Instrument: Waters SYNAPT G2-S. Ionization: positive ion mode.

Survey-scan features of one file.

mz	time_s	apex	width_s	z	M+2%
193.133	200	7.8e2	11	-	-
265.154	200	7.4e2	23	-	-
199.107	200	7.1e2	10	-	-
182.190	200	6.7e2	27	-	-
225.123	200	6.7e2	24	-	-
176.164	200	6.5e2	14	-	-
238.106	200	6.2e2	11	-	-
292.165	200	6.1e2	12	-	-
297.087	200	5.5e2	7	-	-
221.092	200	5.4e2	9	-	-
174.102	200	5.2e2	12	-	-
207.112	201	2.3e3	6	1	-
174.091	201	1.2e3	12	-	-
240.123	201	9.0e2	15	-	-
285.121	201	8.4e2	16	-	-
148.075	201	7.6e2	9	-	-
325.211	201	7.2e2	4	-	-
160.075	201	6.1e2	10	-	-
212.091	201	5.5e2	16	-	-
191.081	201	4.9e2	17	-	-
232.154	202	2.8e3	15	-	-
274.107	202	2.0e3	5	-	-
283.111	202	1.7e3	16	-	-
126.091	202	1.2e3	14	-	-
146.096	202	1.1e3	9	-	-
256.153	202	1.0e3	19	-	-
154.086	202	9.7e2	24	-	-
136.076	202	9.6e2	14	-	-
379.135	202	8.8e2	6	-	-
246.169	202	8.3e2	12	-	-
423.160	202	8.1e2	8	-	-
209.127	202	7.8e2	16	-	-
165.127	202	7.6e2	9	-	-
473.082	202	7.6e2	4	-	-
124.039	202	7.3e2	9	-	-
132.080	202	6.8e2	7	-	-
184.042	202	6.4e2	18	-	-
238.143	202	6.4e2	25	-	-
107.085	202	6.2e2	14	-	-
205.132	202	5.2e2	8	-	-
283.124	202	4.9e2	24	-	-
211.143	202	4.9e2	10	-	-
433.111	203	1.6e3	24	-	-
435.126	203	1.5e3	7	-	-
181.097	203	1.3e3	10	-	-
233.128	203	1.3e3	8	-	-
368.169	203	1.0e3	7	-	-
162.091	203	9.7e2	13	-	-
161.107	203	8.9e2	7	-	-
158.096	203	8.5e2	12	-	-
206.044	203	8.4e2	13	-	-
163.123	203	8.3e2	10	-	-
133.101	203	7.8e2	20	-	-
324.155	203	7.8e2	7	-	-
176.106	203	7.7e2	8	-	-
193.097	203	7.2e2	19	-	-
225.159	203	6.7e2	8	-	-
329.152	203	6.5e2	15	-	-
210.112	203	5.6e2	27	-	-
220.097	203	5.5e2	18	-	-
202.106	203	5.0e2	19	-	-
261.123	204	1.4e3	8	1	-
212.102	204	7.6e2	11	-	-
341.178	204	6.7e2	10	-	-
166.072	204	6.1e2	19	-	-
611.177	204	5.0e2	13	-	-
138.052	204	4.9e2	5	-	-
301.211	205	2.5e3	6	-	-
195.112	205	1.1e3	11	-	-
224.128	205	9.0e2	24	-	-
121.064	205	8.7e2	39	-	-
149.096	205	8.0e2	16	-	-
178.086	205	5.5e2	33	-	-
209.129	205	5.3e2	20	-	-
146.060	206	2.5e3	20	1	-
107.049	206	1.6e3	25	1	-
247.074	206	1.3e3	15	-	-
445.111	206	1.2e3	6	-	-
285.143	206	1.1e3	17	1	-
182.117	206	9.9e2	16	-	-
322.937	206	9.8e2	33	-	-
343.148	206	9.8e2	6	-	-
269.081	206	9.6e2	7	-	-
198.112	206	8.1e2	20	-	-
153.040	206	6.7e2	11	-	-
252.134	206	5.4e2	24	-	-
152.107	206	4.8e2	13	-	-
615.400	207	7.7e2	17	-	-
279.093	207	6.7e2	24	-	-
166.105	207	6.5e2	14	-	-
191.105	207	6.4e2	16	-	-
264.053	208	2.4e3	31	-	-
200.128	208	1.0e3	11	-	-
167.082	208	6.7e2	16	-	-
296.196	208	5.1e2	10	-	-
168.101	208	5.0e2	25	-	-
527.097	209	2.1e3	14	1	-
158.027	209	1.2e3	10	-	-
503.115	210	1.4e3	21	-	-
184.096	210	1.0e3	14	-	-
310.211	210	8.2e2	15	-	-
189.052	212	2.6e3	32	1	-
182.067	212	1.9e3	20	-	-
269.008	212	1.9e3	32	-	-
790.142	212	1.4e3	31	1	21
545.127	212	8.5e2	29	-	-
835.243	212	6.8e2	23	-	-
419.135	212	6.8e2	10	-	-
284.976	212	6.7e2	14	-	-
220.061	212	6.6e2	17	-	-
296.160	212	5.2e2	10	-	-
209.153	212	5.1e2	17	-	-
319.136	212	4.8e2	6	-	-
436.159	213	2.7e3	8	1	-
383.111	213	1.6e3	8	-	-
123.044	213	1.0e3	10	-	-
273.075	213	9.6e2	8	-	-
449.106	213	7.4e2	10	-	-
133.064	213	7.2e2	13	-	-
259.074	213	7.1e2	17	-	-
447.142	213	6.4e2	12	-	-
308.104	213	6.0e2	7	-	-
154.072	213	5.7e2	21	-	-
419.130	213	5.3e2	7	-	-
519.110	214	1.6e3	7	1	-
237.148	215	2.0e3	9	1	-
154.122	215	9.9e2	18	-	-
191.143	215	8.8e2	11	-	-
259.164	215	5.9e2	19	-	-
828.101	215	5.4e2	13	-	-
119.049	216	2.0e3	9	-	-
269.149	216	1.2e3	13	-	-
268.118	216	1.1e3	19	-	-
306.964	216	1.0e3	33	-	-
190.050	216	8.8e2	14	-	-
244.119	216	6.1e2	8	-	-
242.138	216	5.3e2	27	-	-
423.195	216	5.2e2	17	-	-
343.152	216	4.9e2	11	-	-
142.086	216	4.8e2	20	-	-
244.116	217	8.5e2	12	-	-
297.143	217	8.3e2	7	-	-
301.072	217	6.1e2	4	-	-
199.063	218	9.1e2	18	-	-
223.169	218	5.9e2	9	-	-
165.066	219	1.2e3	13	-	-
236.055	219	6.9e2	14	-	-
553.290	219	6.5e2	7	-	-
290.990	219	6.0e2	32	-	-
229.154	221	1.1e3	38	-	-
290.149	221	1.0e3	6	-	-
256.154	221	9.0e2	22	-	-
213.086	221	8.5e2	18	-	-
302.149	221	6.4e2	14	-	-
223.133	221	6.2e2	8	-	-
266.149	222	1.2e3	14	-	-
140.107	222	1.0e3	23	-	-
112.112	222	7.6e2	20	-	-
305.160	222	5.5e2	17	-	-
687.200	223	7.7e2	12	-	-
197.117	223	6.9e2	13	-	-
138.102	223	4.8e2	10	-	-
256.103	224	1.7e3	16	1	-
179.118	224	1.2e3	11	-	-
133.105	224	5.2e2	10	-	-
158.081	225	1.1e3	17	-	-
111.063	225	5.0e2	13	-	-
144.081	226	2.7e3	7	1	-
151.039	226	1.2e3	15	-	-
217.096	226	8.9e2	7	-	-
151.085	226	6.4e2	9	-	-
761.226	226	6.3e2	8	-	-
154.122	226	5.7e2	6	-	-
184.096	226	5.6e2	14	-	-
828.095	226	5.2e2	5	-	-
710.187	226	4.8e2	12	-	-
790.146	228	1.9e3	14	-	-
135.080	228	1.4e3	8	-	-
267.058	228	7.9e2	22	-	-
167.070	228	7.2e2	21	-	-
553.292	228	6.5e2	10	-	-
503.117	228	5.0e2	8	-	-
158.388	228	4.9e2	8	-	-
544.124	229	2.8e3	15	-	-
181.086	229	2.3e3	9	1	-
281.079	229	2.2e3	31	-	-
209.055	229	2.0e3	17	1	-
162.054	229	1.4e3	12	1	-
125.034	229	6.4e2	12	-	-
297.147	229	6.4e2	11	-	-
341.179	229	6.2e2	13	-	-
343.149	229	6.2e2	10	-	-
267.134	229	6.1e2	16	-	-
191.045	230	1.2e3	15	-	-
103.054	230	9.5e2	11	-	-
114.091	230	5.8e2	14	-	-
237.148	231	1.9e3	10	1	-
177.164	231	1.8e3	13	1	-
154.061	231	7.3e2	11	-	-
179.045	231	7.3e2	16	-	-
155.045	231	7.1e2	19	-	-
177.054	231	5.8e2	24	-	-
118.065	232	1.2e3	30	-	-
297.145	232	5.9e2	40	-	-
809.173	233	5.7e2	29	-	-
322.940	233	5.0e2	12	-	-
133.102	234	7.5e2	4	-	-
204.085	234	5.0e2	18	-	-
433.111	235	2.1e3	11	1	-
188.034	236	2.5e3	13	-	-
160.039	236	2.3e3	12	1	-
157.076	236	2.2e3	14	-	-
130.065	236	1.9e3	17	1	-
263.102	236	1.7e3	14	1	-
245.092	236	1.3e3	22	1	-
175.086	236	1.1e3	22	-	-
158.060	236	8.9e2	12	-	-
137.059	236	8.8e2	15	-	-
315.227	237	2.6e3	5	1	-
203.081	237	1.5e3	26	-	-
503.116	237	1.2e3	10	1	-
221.091	237	1.0e3	23	-	-
323.194	237	6.4e2	5	-	-
144.399	237	5.4e2	21	-	-
201.066	238	1.3e3	11	1	-
132.044	238	1.0e3	13	-	-
144.353	238	8.5e2	11	-	-
294.057	238	8.3e2	15	-	-
275.196	238	5.0e2	7	-	-
188.070	239	2.5e3	11	1	-
102.055	239	1.9e3	19	-	-
178.049	239	1.9e3	10	1	-
144.317	239	5.4e2	12	-	-
309.178	240	1.4e3	11	1	-
382.149	240	1.3e3	13	-	-
146.060	240	1.3e3	13	-	-
128.070	240	7.9e2	20	-	-
299.054	241	1.3e3	18	-	-
144.417	241	1.1e3	10	-	-
144.377	241	7.5e2	19	-	-
144.311	241	7.3e2	6	-	-
463.992	241	6.8e2	8	-	-
123.117	241	6.3e2	10	-	-
242.069	241	6.3e2	12	-	-
114.066	241	4.9e2	31	-	-
186.076	242	6.7e2	21	-	-
144.280	244	5.9e2	13	-	-
242.186	244	5.7e2	13	-	-
144.394	244	5.4e2	12	-	-
267.137	245	1.6e3	12	1	-
469.051	245	1.1e3	8	1	-
283.163	245	7.7e2	14	-	-
144.389	245	7.2e2	16	-	-
453.079	245	6.5e2	11	1	-
237.054	245	6.5e2	8	-	-
199.075	246	9.5e2	12	-	-
227.069	246	9.0e2	15	-	-
156.042	246	6.7e2	14	-	-
453.076	246	6.2e2	9	1	-
545.111	246	5.2e2	11	-	-
144.433	246	4.9e2	19	-	-
144.348	247	7.2e2	8	-	-
416.263	247	5.8e2	5	-	-
144.044	247	5.7e2	16	-	-
452.154	247	5.4e2	11	-	-
144.251	247	5.0e2	11	-	-
505.096	248	1.4e3	15	1	-
256.048	248	1.0e3	21	-	-
380.134	248	9.2e2	12	-	-
275.091	248	8.3e2	33	-	-
144.134	248	5.7e2	13	-	-
133.102	248	5.0e2	20	-	-
261.180	249	1.9e3	16	-	-
144.402	249	7.4e2	16	-	-
144.065	249	7.1e2	29	-	-
152.057	250	1.8e3	15	-	-
137.059	250	1.1e3	13	-	-
304.048	250	1.0e3	7	-	-
527.047	250	6.8e2	11	-	-
144.359	250	6.6e2	15	-	-
242.100	250	6.4e2	12	-	-
258.043	250	5.3e2	9	-	-
107.049	250	4.8e2	20	-	-
162.055	251	2.2e3	13	1	-
165.055	251	2.1e3	13	1	-
134.060	251	8.5e2	15	-	-
130.086	251	8.0e2	15	-	-
162.022	251	5.4e2	18	-	-
279.133	253	2.3e3	18	1	-
238.093	253	8.3e2	22	-	-
198.075	253	6.1e2	8	-	-
209.153	253	5.6e2	20	-	-
241.085	253	5.1e2	13	-	-
222.098	254	8.6e2	10	-	-
414.004	254	6.6e2	19	-	-
210.112	254	6.1e2	8	-	-
132.138	254	5.0e2	5	-	-
196.082	255	1.2e3	14	-	-
132.065	255	9.7e2	12	-	-
254.149	255	7.8e2	10	-	-
158.128	255	7.5e2	11	-	-
437.103	255	6.6e2	9	-	-
178.086	255	5.5e2	17	-	-
539.020	255	5.3e2	17	-	-
265.118	255	5.3e2	11	-	-
187.075	256	9.8e2	8	-	-
203.081	256	8.3e2	12	-	-
269.149	256	8.3e2	12	-	-
209.116	256	6.1e2	16	-	-
180.086	256	5.2e2	9	-	-
378.084	257	1.1e3	12	-	-
189.125	257	8.4e2	16	-	-
174.091	257	8.0e2	10	-	-
202.052	257	6.1e2	14	-	-
501.188	257	5.7e2	9	-	-
241.111	257	5.4e2	12	-	-
136.061	257	5.3e2	9	-	-
169.061	257	5.0e2	14	-	-
202.107	258	2.6e3	13	-	-
350.123	258	2.2e3	8	-	-
184.097	258	2.2e3	13	-	-
150.058	258	2.1e3	8	-	-
217.118	258	1.7e3	7	-	-
135.055	258	1.6e3	13	-	-
129.054	258	1.5e3	12	-	-
228.098	258	1.4e3	8	-	-
172.097	258	1.4e3	14	-	-
149.060	258	1.3e3	15	-	-
138.021	258	1.0e3	8	-	-
231.134	258	1.0e3	7	-	-
133.032	258	9.8e2	13	-	-
175.108	258	8.3e2	6	-	-
210.043	258	7.9e2	11	-	-
149.096	258	7.9e2	17	-	-
136.039	258	7.6e2	19	-	-
175.088	258	6.9e2	10	-	-
124.075	258	6.8e2	9	-	-
275.072	258	6.8e2	9	-	-
152.070	258	6.7e2	17	-	-
156.102	258	6.6e2	24	-	-
477.100	258	5.9e2	24	-	-
123.044	258	5.7e2	26	-	-
207.137	258	5.7e2	14	-	-
168.065	258	5.3e2	15	-	-
146.060	258	5.0e2	10	-	-
205.122	258	4.8e2	8	-	-
116.107	260	2.8e3	5	-	-
188.091	260	1.6e3	8	-	-
181.133	260	1.6e3	6	-	-
125.071	260	1.6e3	9	-	-
148.096	260	1.5e3	15	-	-
447.091	260	1.5e3	20	-	-
243.133	260	1.4e3	8	-	-
199.107	260	1.4e3	5	-	-
156.032	260	1.3e3	7	-	-
656.088	260	1.2e3	4	-	-
310.128	260	1.2e3	7	-	-
224.112	260	1.1e3	10	-	-
152.034	260	1.1e3	6	-	-
158.081	260	1.0e3	8	-	-
153.138	260	1.0e3	7	-	-
531.074	260	1.0e3	6	-	-
281.047	260	1.0e3	5	-	-
154.050	260	9.0e2	9	-	-
157.097	260	8.8e2	12	-	-
192.032	260	7.5e2	11	-	-
227.141	260	7.3e2	6	-	-
261.144	260	7.1e2	13	-	-
183.043	260	6.6e2	12	-	-
307.031	260	6.1e2	10	-	-
272.063	260	5.8e2	23	-	-
224.092	260	5.7e2	12	-	-
558.086	260	5.5e2	7	-	-
179.081	260	5.4e2	11	-	-
156.065	260	5.0e2	7	-	-
142.086	260	5.0e2	11	-	-
270.192	260	4.9e2	6	-	-
626.578	261	1.5e3	7	1	-
768.120	261	1.2e3	4	-	-
165.102	261	1.0e3	7	-	-
610.181	261	1.0e3	7	-	-
398.032	261	9.7e2	12	-	-
685.197	261	8.0e2	10	-	-
223.144	261	7.4e2	6	-	-
824.589	261	6.8e2	8	1	-
505.056	261	5.9e2	7	-	-
180.101	261	5.4e2	7	-	-
767.101	261	5.3e2	6	-	-
301.070	261	5.3e2	12	-	-
183.112	262	2.6e3	4	-	-
179.004	262	2.0e3	7	-	-
204.149	262	2.0e3	3	-	-
759.605	262	1.4e3	5	-	-
822.113	262	9.7e2	4	2	-
563.570	262	7.0e2	6	1	-
762.083	262	6.2e2	7	-	-
760.105	262	6.0e2	5	-	-
243.111	263	6.3e2	17	-	-
763.079	263	5.3e2	10	-	-
273.018	263	5.2e2	16	-	-
